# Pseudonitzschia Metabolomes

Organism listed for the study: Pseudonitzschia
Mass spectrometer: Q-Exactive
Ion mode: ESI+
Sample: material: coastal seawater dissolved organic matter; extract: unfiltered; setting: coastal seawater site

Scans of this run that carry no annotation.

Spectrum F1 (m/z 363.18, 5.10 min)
Ion m/z:
105.0702 107.0856 157.1015 169.1006 183.1170 197.1322 225.1273 229.1224 239.1432 253.1222 257.1540 271.1334 281.1532 299.1278 299.1649 303.1339 317.1394 327.1233 327.1599 345.1343 345.1718 363.1849
INTENSITY:
22 23 26 21 24 25 26 26 22 25 21 37 24 47 30 21 37 22 36 45 46 100

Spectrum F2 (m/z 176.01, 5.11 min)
Ion m/z:
78.9972 97.0076 106.9920 125.0025 130.0079 148.0185 158.0030 166.0291 176.0135
INTENSITY:
4 25 37 100 2 7 23 5 16

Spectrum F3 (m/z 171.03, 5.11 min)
Ion m/z:
78.9973 97.0077 102.0130 120.0237 130.0080 148.0186
INTENSITY:
8 75 3 44 57 100

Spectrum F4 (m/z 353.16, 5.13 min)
Ion m/z:
93.0700 107.0859 119.0858 133.1015 145.1014 147.0805 157.1014 161.0962 187.1117 201.1281 215.1070 229.1224 243.1384 247.1329 261.1482 271.1330 289.1435 307.1544 317.1385 335.1118 335.1494 353.1585
INTENSITY:
26 25 24 24 25 29 25 24 28 24 28 36 34 34 25 45 61 33 58 29 60 100

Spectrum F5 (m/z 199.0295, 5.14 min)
Ion m/z:
78.9972 97.0077 106.9920 125.0025 130.0079 148.0186 158.0030 176.0135
INTENSITY:
4 19 42 100 2 3 45 29

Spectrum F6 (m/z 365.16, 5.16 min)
Ion m/z:
121.0647 145.1012 152.0709 157.1016 171.1171 199.1122 213.1282 215.1069 217.1222 241.1215 255.1377 259.1318 273.1471 283.1335 287.1281 301.1084 301.1436 319.1547 329.1386 329.1751 347.1507 365.1598
INTENSITY:
18 18 19 22 23 22 19 18 19 26 25 25 20 35 18 19 46 33 46 22 53 100

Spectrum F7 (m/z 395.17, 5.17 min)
Ion m/z:
95.0493 109.0651 157.1013 159.1174 173.0967 187.1120 197.1327 229.1222 271.1332 285.1487 289.1432 303.1590 313.1430 317.1394 331.1174 331.1542 341.1401 349.1649 359.1497 377.1211 377.1609 395.1719
INTENSITY:
25 23 24 23 26 25 24 26 28 38 28 32 38 32 22 48 23 26 53 26 74 100

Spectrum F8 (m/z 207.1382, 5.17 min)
Ion m/z:
81.0701 85.0286 105.0701 119.0857 123.1170 147.0807 149.0962 151.0756 161.0963 189.0908 189.1275 207.1380
INTENSITY:
3 100 2 3 41 2 2 5 3 2 8 35

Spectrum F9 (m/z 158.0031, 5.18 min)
Ion m/z:
78.9971 97.0075 106.9918 125.0024 148.0184
INTENSITY:
9 44 45 100 3

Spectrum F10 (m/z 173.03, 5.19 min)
Ion m/z:
97.0077 99.0033 122.0193 132.0036 150.0143 173.0302
INTENSITY:
3 11 66 21 100 3

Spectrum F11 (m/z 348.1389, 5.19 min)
Ion m/z:
223.0910 241.0655 267.0807 285.0913 289.1011 292.0883 307.1115 325.1227
INTENSITY:
3 3 41 27 6 5 19 100

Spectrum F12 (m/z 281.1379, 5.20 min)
Ion m/z:
83.0856 93.0699 107.0857 109.1012 111.0806 113.0234 127.1119 137.0234 153.0913 161.0965 169.1219 175.1116 179.0708 189.1280 203.1066 205.0860 217.1229 221.1172 235.1331 245.1170 263.1276 281.1367
INTENSITY:
17 14 15 27 70 36 36 28 18 15 12 19 13 14 25 20 36 72 27 19 100 78

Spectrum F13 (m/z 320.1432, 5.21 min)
Ion m/z:
145.1013 221.0757 224.0625 231.0815 235.0960 239.0862 246.1148 255.0815 257.0966 259.1447 260.1298 261.1083 264.0936 274.1479 279.1172 285.1233 297.1275 302.1412 302.1770 320.1458
INTENSITY:
2 4 3 4 3 70 2 3 67 4 3 2 2 3 42 3 100 5 3 56

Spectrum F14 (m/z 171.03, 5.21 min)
Ion m/z:
78.9973 97.0077 102.0131 120.0237 130.0081 148.0186
INTENSITY:
9 77 3 45 57 100

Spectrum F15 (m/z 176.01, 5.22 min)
Ion m/z:
78.9972 97.0077 106.9920 125.0026 130.0079 148.0186 158.0031 166.0292 176.0135
INTENSITY:
4 26 38 100 3 7 24 5 16

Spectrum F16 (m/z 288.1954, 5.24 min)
Ion m/z:
81.0700 93.0700 99.0441 100.1119 107.0857 144.0658 167.1069 174.1281 179.1070 183.1378 197.1193 209.1196 212.1436 213.1511 225.1127 225.1488 237.1514 252.1748 253.1072 253.1419 270.1850 288.1959
INTENSITY:
1 1 1 1 2 1 1 3 1 1 5 3 36 1 1 5 1 6 1 1 13 100

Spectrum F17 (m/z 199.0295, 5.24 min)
Ion m/z:
78.9972 97.0077 106.9920 125.0025 148.0186 158.0030 176.0135
INTENSITY:
4 18 42 100 3 45 29

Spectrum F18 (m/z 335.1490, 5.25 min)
Ion m/z:
99.0442 107.0859 119.0857 145.1014 149.0967 157.1017 161.0962 171.1168 173.0961 187.1123 215.1068 225.1277 229.1216 234.1492 243.1380 271.1331 289.1439 299.1280 299.1638 317.1388 317.1761 335.1489
INTENSITY:
17 18 17 18 17 21 17 21 17 17 18 21 24 16 30 36 41 21 17 41 26 100

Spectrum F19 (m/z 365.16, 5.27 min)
Ion m/z:
95.0493 157.1014 171.1171 187.1120 189.0915 197.1320 199.1124 213.1286 227.1069 229.1218 241.1213 255.1385 259.1318 273.1496 283.1331 287.1284 297.2168 301.1433 319.1547 329.1388 347.1508 365.1590
INTENSITY:
17 18 21 16 17 16 20 21 16 17 26 31 19 26 27 17 25 52 42 36 68 100

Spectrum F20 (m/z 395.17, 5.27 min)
Ion m/z:
95.0493 109.0653 119.0858 157.1009 171.1173 173.0961 183.1164 187.1121 215.1073 257.1164 267.1393 271.1325 285.1489 303.1224 313.1434 331.1172 331.1546 341.1396 349.1656 359.1493 377.1607 395.1700
INTENSITY:
33 34 37 42 36 36 32 33 32 33 35 39 58 32 66 47 80 41 53 59 100 98

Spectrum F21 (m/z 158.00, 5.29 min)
Ion m/z:
78.9972 97.0076 106.9919 125.0024 148.0184
INTENSITY:
10 46 46 100 3

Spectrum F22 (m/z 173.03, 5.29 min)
Ion m/z:
97.0077 99.0033 122.0193 132.0036 150.0143 173.0302
INTENSITY:
3 12 66 21 100 3

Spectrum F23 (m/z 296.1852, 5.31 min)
Ion m/z:
81.0701 83.0494 93.0701 95.0858 100.0758 101.0598 107.0858 123.0806 133.1014 137.0962 149.0962 165.0915 183.1020 197.1175 244.9499 250.1456 264.1240 273.0914 278.1412 278.2121 279.1222 296.1862
INTENSITY:
6 6 5 13 50 5 6 46 6 28 7 9 19 100 6 6 6 7 12 8 10 64

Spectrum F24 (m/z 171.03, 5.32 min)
Ion m/z:
78.9973 97.0077 102.0131 120.0237 130.0081 148.0186
INTENSITY:
10 79 3 45 58 100

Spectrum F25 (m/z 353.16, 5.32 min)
Ion m/z:
107.0856 123.0806 135.0807 145.1014 147.0807 149.0964 159.1175 161.0962 173.0964 187.1124 229.1235 243.1379 261.1492 271.1331 275.1285 289.1071 289.1435 307.1545 317.1389 335.1104 335.1497 353.1595
INTENSITY:
29 28 26 26 27 28 31 32 31 27 41 43 27 42 36 33 81 36 61 41 81 100

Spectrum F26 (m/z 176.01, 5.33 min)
Ion m/z:
78.9972 97.0077 106.9920 125.0026 130.0079 148.0186 158.0031 166.0292 176.0135
INTENSITY:
4 25 37 100 2 7 23 5 16

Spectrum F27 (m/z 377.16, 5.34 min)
Ion m/z:
95.0493 157.1006 161.0963 171.1170 173.0964 201.0914 211.1123 225.1276 239.1434 267.1382 271.1337 285.1483 295.1323 313.1434 313.1801 331.1544 341.1385 341.1756 345.1043 359.1498 359.1878 377.1603
INTENSITY:
10 12 10 10 10 11 11 10 11 16 11 14 16 25 12 24 17 11 12 39 10 100

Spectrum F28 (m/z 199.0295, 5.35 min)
Ion m/z:
78.9972 97.0077 106.9920 125.0025 148.0185 158.0030 176.0135
INTENSITY:
4 19 42 100 3 45 29

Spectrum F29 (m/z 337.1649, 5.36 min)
Ion m/z:
93.0699 109.0647 121.1013 139.1118 157.1015 159.1170 171.1167 185.1326 213.1278 227.1436 231.1384 245.1539 255.1391 259.1321 263.1645 273.1487 291.1228 291.1584 301.1429 319.1170 319.1550 337.1641
INTENSITY:
18 18 29 25 21 18 19 21 20 20 26 22 29 22 20 41 18 22 41 29 51 100

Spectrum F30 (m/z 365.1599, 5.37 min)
Ion m/z:
107.0857 119.0855 131.0858 145.1018 157.1017 171.1174 185.1330 213.1277 231.1382 241.1220 245.1161 255.1376 259.1327 273.1480 283.1333 297.2161 301.1436 319.1549 329.1386 329.1755 347.1497 365.1589
INTENSITY:
17 19 17 19 18 18 20 20 19 25 18 30 19 22 30 28 46 31 33 18 48 100

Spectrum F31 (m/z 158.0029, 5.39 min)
Ion m/z:
78.9971 97.0075 106.9918 125.0024 130.0077 148.0184
INTENSITY:
9 47 47 100 2 3

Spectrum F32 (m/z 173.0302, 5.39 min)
Ion m/z:
97.0077 99.0033 122.0193 132.0036 150.0143 173.0302
INTENSITY:
3 11 65 21 100 3

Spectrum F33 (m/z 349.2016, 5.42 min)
Ion m/z:
81.0701 95.0491 109.0650 133.1014 145.1012 157.1014 159.1168 161.0964 163.1122 181.1227 187.1122 215.1072 229.1224 233.1172 267.1380 275.1273 285.1486 303.1596 313.1435 331.1184 331.1543 331.1911
INTENSITY:
42 40 100 44 42 40 42 64 86 48 46 68 48 65 41 51 73 46 46 42 96 65

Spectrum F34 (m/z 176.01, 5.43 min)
Ion m/z:
78.9972 97.0077 106.9920 125.0026 130.0080 148.0186 158.0031 166.0292 176.0136
INTENSITY:
4 25 37 100 3 7 23 5 16

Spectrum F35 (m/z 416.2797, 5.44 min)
Ion m/z:
93.0700 97.0651 105.0698 109.0649 109.1011 119.0855 131.0854 135.0802 137.0602 138.1277 145.1016 177.1512 188.1440 190.1591 274.2169 353.1596 363.1798 375.1420 381.1548 384.2192 398.2709 416.2809
INTENSITY:
2 4 4 5 4 5 2 4 2 5 4 4 4 13 17 4 3 4 5 11 29 100

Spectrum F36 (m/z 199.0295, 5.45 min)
Ion m/z:
78.9972 97.0077 106.9920 125.0025 148.0186 158.0030 176.0135
INTENSITY:
4 18 42 100 3 47 29

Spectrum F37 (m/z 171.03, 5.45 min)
Ion m/z:
78.9973 97.0077 102.0130 120.0237 130.0080 148.0186
INTENSITY:
9 76 3 45 56 100

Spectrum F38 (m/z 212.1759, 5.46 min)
Ion m/z:
152.1435 170.1541 212.1759
INTENSITY:
42 100 83

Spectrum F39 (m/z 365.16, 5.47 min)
Ion m/z:
157.1011 159.0808 171.1171 187.1125 199.1119 203.1065 213.1275 227.1073 241.1220 255.1387 259.1333 273.1487 283.1329 287.1273 301.1432 305.1379 319.1545 329.1384 329.1753 347.1498 347.1875 365.1591
INTENSITY:
19 20 20 19 19 18 21 19 23 27 22 21 24 18 50 19 36 38 21 55 23 100

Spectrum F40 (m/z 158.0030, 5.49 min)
Ion m/z:
78.9971 97.0075 106.9918 125.0023 148.0183 158.0027
INTENSITY:
10 46 46 100 3 2

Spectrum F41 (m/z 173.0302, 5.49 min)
Ion m/z:
97.0077 99.0033 122.0193 132.0036 150.0143 173.0302
INTENSITY:
3 11 65 21 100 3

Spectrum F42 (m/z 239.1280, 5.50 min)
Ion m/z:
83.0493 107.0855 109.0649 115.0391 119.0857 133.1013 135.0807 137.0598 137.0963 139.0756 147.0807 151.1119 161.0964 165.0908 175.1119 179.1069 189.0910 193.1226 203.1064 207.1008 221.1172 239.1277
INTENSITY:
4 5 5 6 5 8 4 8 8 17 4 6 9 6 4 27 4 6 5 5 12 100

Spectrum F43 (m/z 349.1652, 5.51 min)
Ion m/z:
109.0649 119.0855 157.1013 159.1171 163.1123 171.1169 215.1068 225.1273 229.1215 239.1431 243.1384 257.1538 267.1382 271.1332 285.1129 285.1488 303.1230 303.1596 313.1429 331.1181 331.1546 349.1654
INTENSITY:
23 19 17 18 22 18 20 20 18 17 22 26 21 17 20 33 19 29 30 18 47 100

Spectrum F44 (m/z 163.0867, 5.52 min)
Ion m/z:
91.0544 97.0077 107.0856 116.9663 117.0699 122.0193 135.0805 135.0917 138.0342 139.9821 140.0299 145.1013 148.0632 163.0868
INTENSITY:
1 1 2 4 2 5 2 3 5 6 55 2 5 100

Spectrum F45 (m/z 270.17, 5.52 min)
Ion m/z:
79.0545 81.0704 83.0495 84.0809 97.0648 99.0806 107.0857 111.0682 121.1011 123.0806 143.0939 175.1121 207.1380 220.1341 229.0822 235.1331 238.1440 247.0916 247.1134 252.1313 252.1575 253.1429
INTENSITY:
5 6 7 100 6 20 6 7 7 7 14 6 5 7 6 15 6 11 7 6 5 7

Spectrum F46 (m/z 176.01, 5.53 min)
Ion m/z:
78.9972 97.0077 106.9920 125.0026 130.0079 148.0186 158.0030 166.0292 176.0135
INTENSITY:
4 26 38 100 3 8 23 6 16

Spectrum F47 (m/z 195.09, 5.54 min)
Ion m/z:
121.1013 150.9764 156.9870 166.9713 168.9870 184.9819 195.0914
INTENSITY:
4 29 19 100 9 42 88

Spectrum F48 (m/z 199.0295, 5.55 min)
Ion m/z:
78.9972 97.0077 106.9920 125.0025 130.0079 148.0186 158.0030 176.0135
INTENSITY:
4 19 43 100 2 3 45 28

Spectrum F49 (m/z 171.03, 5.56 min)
Ion m/z:
78.9972 97.0077 102.0130 120.0237 130.0080 148.0186
INTENSITY:
8 73 3 44 56 100

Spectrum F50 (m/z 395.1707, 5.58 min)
Ion m/z:
93.0700 105.0699 119.0858 123.0810 135.0803 145.1012 151.0755 157.1012 171.1167 173.0959 203.1073 225.1281 243.1377 271.1323 285.1485 313.1430 331.1541 341.1385 349.1656 359.1492 377.1600 395.1660
INTENSITY:
29 31 32 33 35 35 34 31 32 33 32 35 35 32 44 67 78 30 42 71 74 100

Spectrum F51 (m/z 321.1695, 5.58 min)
Ion m/z:
93.0701 107.0854 119.0859 121.1012 133.1015 145.1011 157.1016 159.1171 171.1171 173.0961 187.1120 215.1431 229.1228 243.1379 257.1169 257.1534 275.1281 275.1641 285.1482 303.1234 303.1591 321.1700
INTENSITY:
21 20 22 34 21 23 25 21 21 22 24 33 23 22 25 60 23 35 44 26 100 87

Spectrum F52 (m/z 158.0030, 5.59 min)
Ion m/z:
78.9971 97.0075 106.9918 125.0023 130.0076 148.0183
INTENSITY:
10 46 47 100 2 3

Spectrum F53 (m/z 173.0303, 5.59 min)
Ion m/z:
97.0077 99.0033 122.0193 132.0036 150.0143 173.0302
INTENSITY:
3 11 65 21 100 3

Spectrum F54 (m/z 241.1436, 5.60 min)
Ion m/z:
95.0857 99.0442 107.0856 119.0857 121.1012 123.0805 125.0963 135.1171 137.0963 145.1013 147.0806 159.1171 163.1119 165.0913 177.1276 181.0865 181.1225 183.1023 205.1224 222.9613 223.1331 241.1426
INTENSITY:
19 22 100 40 41 40 85 20 22 27 24 38 89 39 41 16 55 15 74 66 76 48

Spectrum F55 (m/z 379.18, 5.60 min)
Ion m/z:
81.0701 107.0859 109.0648 119.0856 157.1015 159.1162 171.1173 173.0960 229.1221 255.1375 269.1538 283.1322 297.1481 301.1432 315.1229 315.1588 325.1413 333.1705 343.1546 361.1266 361.1655 379.1744
INTENSITY:
18 20 16 19 20 27 17 16 18 21 20 18 25 16 18 38 18 27 36 27 48 100

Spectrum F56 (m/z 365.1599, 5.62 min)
Ion m/z:
93.0700 107.0856 109.0651 157.1011 159.1172 171.1170 173.0962 187.1115 199.1118 213.1282 241.1221 255.1377 273.1486 283.1327 287.1284 301.1432 319.1546 329.1387 329.1749 347.1500 347.1864 365.1591
INTENSITY:
21 22 22 21 22 24 24 23 26 24 29 37 30 34 26 57 44 40 26 63 25 100

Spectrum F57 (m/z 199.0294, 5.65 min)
Ion m/z:
78.9972 97.0077 106.9920 125.0025 148.0186 158.0030 176.0135
INTENSITY:
4 18 41 100 3 47 30

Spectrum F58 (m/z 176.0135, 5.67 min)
Ion m/z:
78.9972 97.0077 106.9920 125.0025 130.0079 148.0185 158.0030 166.0292 176.0135
INTENSITY:
4 26 38 100 3 7 23 6 17

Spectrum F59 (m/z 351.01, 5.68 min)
Ion m/z:
109.0646 119.0858 123.0805 145.1012 157.1015 159.1170 171.1169 173.0965 199.1119 213.1280 227.1427 241.1227 245.1169 259.1329 287.1278 287.1641 305.1385 315.1223 315.1591 333.1337 333.1703 351.0073
INTENSITY:
17 18 18 22 18 18 18 18 19 17 17 20 18 29 32 33 35 24 26 42 33 100

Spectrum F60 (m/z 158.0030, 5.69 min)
Ion m/z:
78.9971 97.0076 106.9919 125.0024 130.0077 148.0184
INTENSITY:
9 47 46 100 2 3

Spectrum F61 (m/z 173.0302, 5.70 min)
Ion m/z:
97.0077 99.0033 122.0193 132.0036 150.0143 173.0302
INTENSITY:
3 11 64 20 100 3

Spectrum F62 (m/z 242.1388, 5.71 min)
Ion m/z:
75.0444 97.0286 105.0700 107.0856 122.0965 123.0805 133.0652 135.0678 147.0807 150.0915 160.0757 161.0599 165.0915 167.0703 176.1067 178.0865 208.9796 210.1125 219.0806 225.1125 236.9742 242.1388
INTENSITY:
38 6 5 8 13 6 5 4 5 43 3 4 6 4 3 100 4 12 4 11 7 30

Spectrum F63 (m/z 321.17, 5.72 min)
Ion m/z:
119.0856 145.1013 157.1014 171.1165 173.0964 173.1325 175.1122 187.1122 201.0909 201.1273 215.1068 215.1421 229.1224 243.1386 257.1536 261.1483 275.1314 275.1635 285.1483 303.1225 303.1590 321.1694
INTENSITY:
16 18 16 18 15 14 16 14 15 17 16 16 19 17 29 20 15 19 26 21 47 100
